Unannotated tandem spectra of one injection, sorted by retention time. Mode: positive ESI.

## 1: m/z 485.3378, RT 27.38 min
95.081 40
97.047 25
98.060 24
99.036 26
105.084 35
109.097 30
110.060 27
111.120 32
113.123 30
123.110 28
127.032 29
133.087 31
177.106 24
266.161 30
283.165 31
284.186 26
330.937 25
337.194 28
406.072 24
421.356 29
465.375 27
466.440 93
467.140 24
467.462 37
468.528 23
482.360 100
483.212 38
483.353 64

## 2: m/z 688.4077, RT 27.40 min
105.067 52
106.080 11
121.066 9
308.304 6
311.262 5
314.731 6
323.240 7
329.183 8
343.212 6
345.086 5
357.149 21
358.150 10
359.211 8
381.188 5
441.262 10
463.268 73
464.265 25
477.361 8
503.300 9
549.501 7
567.330 62
568.331 28
617.299 6
671.396 23
672.385 12
675.458 16
686.493 9
688.406 100

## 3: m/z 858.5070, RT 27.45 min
96.082 14
235.987 38
307.283 16
322.943 14
332.204 11
338.261 11
352.286 13
411.298 14
423.298 18
425.198 13
429.368 14
451.237 12
481.338 24
499.358 61
500.363 100
501.357 19
509.576 14
566.258 12
580.340 11
591.419 16
664.403 15
698.854 14
725.362 14
750.383 12
753.526 12
761.578 17
763.609 19
765.532 16

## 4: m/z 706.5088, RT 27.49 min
91.050 1
105.065 2
107.078 2
121.067 3
131.066 1
291.232 7
292.242 1
323.181 2
335.257 3
379.269 2
487.286 4
555.398 2
565.515 17
566.521 10
567.510 2
573.405 2
574.409 1
613.428 13
614.431 6
615.446 1
631.437 1
671.478 2
689.482 19
690.480 11
691.480 3
703.538 1
704.516 2
706.509 100

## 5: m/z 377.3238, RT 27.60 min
105.004 6
123.113 13
139.862 20
265.322 3
273.159 22
300.759 12
311.253 57
315.215 33
316.043 4
335.174 14
338.945 7
339.263 34
340.278 20
342.249 20
363.142 5
363.313 100
364.784 12
375.185 17
375.290 32
375.408 32

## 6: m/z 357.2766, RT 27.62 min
91.051 9
93.068 6
96.080 3
105.068 8
107.074 9
109.102 14
113.049 4
119.088 5
121.096 7
131.114 4
134.097 6
146.106 3
147.116 7
255.202 5
261.179 6
265.198 3
273.166 3
275.200 5
292.296 4
293.237 4
295.243 3
311.274 3
321.267 13
322.275 5
322.672 3
339.278 10
355.281 31
357.277 100

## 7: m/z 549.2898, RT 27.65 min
91.048 3
96.043 2
97.060 2
106.069 3
107.078 3
175.098 3
254.105 3
263.241 3
285.118 3
290.088 3
294.208 3
336.244 3
339.262 2
341.310 4
351.346 3
353.245 3
371.280 3
379.214 3
399.309 5
415.263 3
451.356 2
452.330 2
478.378 2
499.308 3
512.358 2
546.362 6
547.374 12
549.293 100

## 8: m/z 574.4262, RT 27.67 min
101.062 14
119.080 24
121.066 19
133.095 13
269.180 24
273.213 29
291.234 43
292.227 19
305.244 24
311.195 14
313.278 13
317.263 20
335.256 98
336.258 35
337.192 30
349.264 17
355.207 92
357.274 15
371.211 27
372.225 43
373.217 21
481.341 44
539.399 20
554.438 19
557.402 65
558.402 39
559.406 15
574.434 100

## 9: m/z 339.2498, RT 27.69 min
91.045 16
119.085 13
121.058 9
137.120 3
222.087 14
276.951 6
280.089 13
289.213 11
293.119 7
302.031 2
305.278 2
310.977 3
321.302 11
337.076 6
337.260 5
339.249 100

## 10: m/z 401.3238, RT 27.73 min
91.047 8
95.081 11
105.067 18
113.095 4
121.098 9
129.014 3
131.085 4
149.101 3
259.208 7
273.209 4
277.215 99
278.216 19
279.222 5
295.225 100
296.231 15
297.219 4
347.283 10
348.287 4
365.304 77
366.309 16
399.306 20

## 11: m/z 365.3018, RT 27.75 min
91.044 29
92.059 24
95.049 30
105.092 28
110.048 26
121.096 23
133.093 26
134.061 24
151.096 28
258.992 19
277.207 48
277.298 17
277.708 7
278.220 33
279.776 9
286.142 29
286.773 16
291.233 41
295.222 100
300.334 26
322.147 38
324.120 16
331.263 10
347.050 16
347.165 18
348.289 21
362.296 14
363.282 36

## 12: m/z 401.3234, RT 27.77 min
93.070 4
95.080 13
97.063 4
105.072 11
107.084 9
109.096 6
113.092 11
119.080 3
121.097 10
147.114 4
259.201 6
273.193 4
277.213 74
278.215 22
279.217 5
281.208 5
295.228 100
296.228 22
347.294 11
365.301 49
366.301 10
367.300 3
399.312 8

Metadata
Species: Bacteria (unidentified marine isolate)
Mass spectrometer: micrOTOF-Q II
Run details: extract: ethyl acetate; insecticidal activity class: C; method: C18 reverse phase, ESI positive, micrOTOF-Q II; medium: A1 liquid medium; material: bacterial culture extract
Title: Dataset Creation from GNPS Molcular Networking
